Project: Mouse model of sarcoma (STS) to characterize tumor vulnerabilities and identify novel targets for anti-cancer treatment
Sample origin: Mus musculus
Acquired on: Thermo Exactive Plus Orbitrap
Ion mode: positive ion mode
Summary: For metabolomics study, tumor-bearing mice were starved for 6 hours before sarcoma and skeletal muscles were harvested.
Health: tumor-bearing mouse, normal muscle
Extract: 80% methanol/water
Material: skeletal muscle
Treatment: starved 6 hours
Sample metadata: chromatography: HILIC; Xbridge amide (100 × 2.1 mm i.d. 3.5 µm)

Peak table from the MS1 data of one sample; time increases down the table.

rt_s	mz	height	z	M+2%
455	288.075	2.6e5	-	-
455	246.145	2.2e5	-	-
455	231.094	2.0e5	-	-
455	84.044	1.7e5	-	-
455	188.128	1.6e5	-	-
455	256.093	1.4e5	-	-
455	114.055	1.3e5	-	-
455	247.129	1.2e5	-	-
455	213.124	1.0e5	-	-
455	157.061	7.8e4	-	-
455	582.064	6.2e4	-	-
455	240.098	5.9e4	-	-
455	327.008	5.8e4	-	-
455	289.176	4.5e4	-	-
455	222.113	4.2e4	-	-
455	172.097	4.1e4	-	-
455	808.582	3.8e4	-	-
455	73.076	3.5e4	-	-
455	392.288	3.2e4	-	-
455	213.160	3.0e4	-	-
455	221.020	2.8e4	-	-
455	82.065	2.8e4	-	-
455	206.067	2.6e4	-	-
456	333.087	3.3e5	-	-
456	577.159	2.9e5	-	-
456	270.065	2.1e5	-	-
456	130.098	1.4e5	-	-
456	427.044	1.3e5	-	-
456	154.017	1.2e5	-	-
456	565.138	9.7e4	-	-
456	430.062	7.4e4	-	-
456	465.150	6.5e4	-	-
456	784.584	5.5e4	1	-
456	411.067	5.5e4	-	-
456	125.000	5.4e4	-	-
456	176.092	4.7e4	-	-
456	786.600	4.5e4	-	-
456	125.071	3.7e4	-	-
456	178.036	3.6e4	-	-
456	322.188	3.1e4	-	-
456	194.103	3.0e4	-	-
456	736.575	2.7e4	-	-
457	154.134	4.9e5	-	-
457	180.069	3.6e5	-	-
457	204.087	3.4e5	-	-
457	195.003	3.0e5	-	-
457	251.070	2.5e5	-	-
457	227.139	1.7e5	-	-
457	146.093	1.7e5	-	-
457	87.016	1.6e5	-	-
457	386.027	1.6e5	-	-
457	758.570	1.2e5	-	-
457	810.601	1.0e5	1	-
457	349.118	6.0e4	-	-
457	96.044	5.1e4	-	-
457	75.044	4.9e4	-	-
458	247.094	4.3e5	-	-
458	215.139	3.6e5	-	-
458	252.144	2.5e5	-	-
458	140.011	2.0e5	-	-
458	345.035	2.0e5	-	-
458	188.032	1.8e5	-	-
458	172.119	1.7e5	-	-
458	835.605	1.6e5	-	-
458	320.074	1.6e5	-	-
458	100.988	1.3e5	-	-
458	152.995	1.2e5	-	-
458	186.076	1.1e5	-	-
458	155.011	1.1e5	-	-
458	192.988	1.1e5	-	-
458	175.108	8.8e4	-	-
458	74.060	8.7e4	-	-
458	207.098	8.5e4	-	-
458	127.123	7.3e4	-	-
458	807.573	7.1e4	-	-
458	95.060	6.9e4	-	-
458	116.995	6.4e4	-	-
458	144.066	6.0e4	-	-
458	80.974	5.9e4	-	-
458	189.087	5.4e4	-	-
458	177.087	4.7e4	-	-
458	160.133	4.6e4	-	-
458	203.139	4.5e4	-	-
459	233.059	4.2e5	-	-
459	92.017	3.8e5	-	-
459	615.175	3.1e5	-	-
459	129.066	2.6e5	-	-
459	112.023	2.6e5	-	-
459	236.149	2.3e5	-	-
459	364.065	2.3e5	-	-
459	149.058	1.9e5	-	-
459	326.109	1.8e5	-	-
459	290.135	1.7e5	-	-
459	77.022	1.7e5	-	-
459	117.066	1.2e5	-	-
459	174.088	1.1e5	-	-
459	762.592	1.1e5	-	-
459	290.088	9.9e4	-	-
459	291.065	9.5e4	-	-
459	128.071	7.0e4	-	-
